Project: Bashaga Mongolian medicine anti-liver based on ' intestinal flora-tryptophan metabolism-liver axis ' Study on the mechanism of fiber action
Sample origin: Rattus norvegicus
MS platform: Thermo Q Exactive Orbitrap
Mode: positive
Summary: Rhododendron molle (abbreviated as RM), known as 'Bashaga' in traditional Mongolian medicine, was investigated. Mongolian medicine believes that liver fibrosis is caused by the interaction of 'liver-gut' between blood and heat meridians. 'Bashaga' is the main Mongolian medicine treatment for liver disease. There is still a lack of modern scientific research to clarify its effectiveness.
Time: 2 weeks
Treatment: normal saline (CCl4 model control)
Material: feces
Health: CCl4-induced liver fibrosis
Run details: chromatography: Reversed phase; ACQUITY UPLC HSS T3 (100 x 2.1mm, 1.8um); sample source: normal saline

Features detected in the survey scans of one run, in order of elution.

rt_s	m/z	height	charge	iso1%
640	445.368	3.9e5	-	-
640	808.578	3.3e5	-	-
640	162.907	2.8e5	-	-
640	243.084	2.7e5	-	-
640	226.952	2.4e5	-	-
640	200.313	2.1e5	-	-
640	528.319	1.2e5	-	-
642	897.611	8.0e5	-	-
642	221.012	7.7e5	-	-
642	694.510	7.4e5	-	-
642	354.191	3.6e5	-	-
642	380.301	2.9e5	-	-
642	573.317	2.1e5	-	-
644	442.168	1.5e6	-	-
644	444.165	1.1e6	-	-
644	443.352	6.1e5	-	-
644	764.553	3.9e5	-	-
644	446.162	3.7e5	-	-
644	650.484	3.6e5	-	-
644	137.988	3.6e5	-	-
644	720.525	2.9e5	-	-
644	432.769	2.8e5	-	-
644	319.263	2.5e5	-	-
644	556.312	2.0e5	-	-
644	173.086	2.0e5	-	-
644	821.603	2.0e5	-	-
646	283.263	2.0e6	-	-
646	435.810	1.7e6	-	-
646	315.290	1.7e6	-	-
646	853.585	1.4e6	1	40
646	433.333	2.4e5	-	-
646	360.729	2.3e5	-	-
646	103.095	1.9e5	-	-
648	149.133	4.9e5	-	-
648	199.976	3.1e5	-	-
648	200.216	2.3e5	-	-
650	586.878	1.2e6	2	47
650	483.382	1.1e6	-	-
650	575.467	9.0e5	1	45
650	606.915	6.7e5	-	-
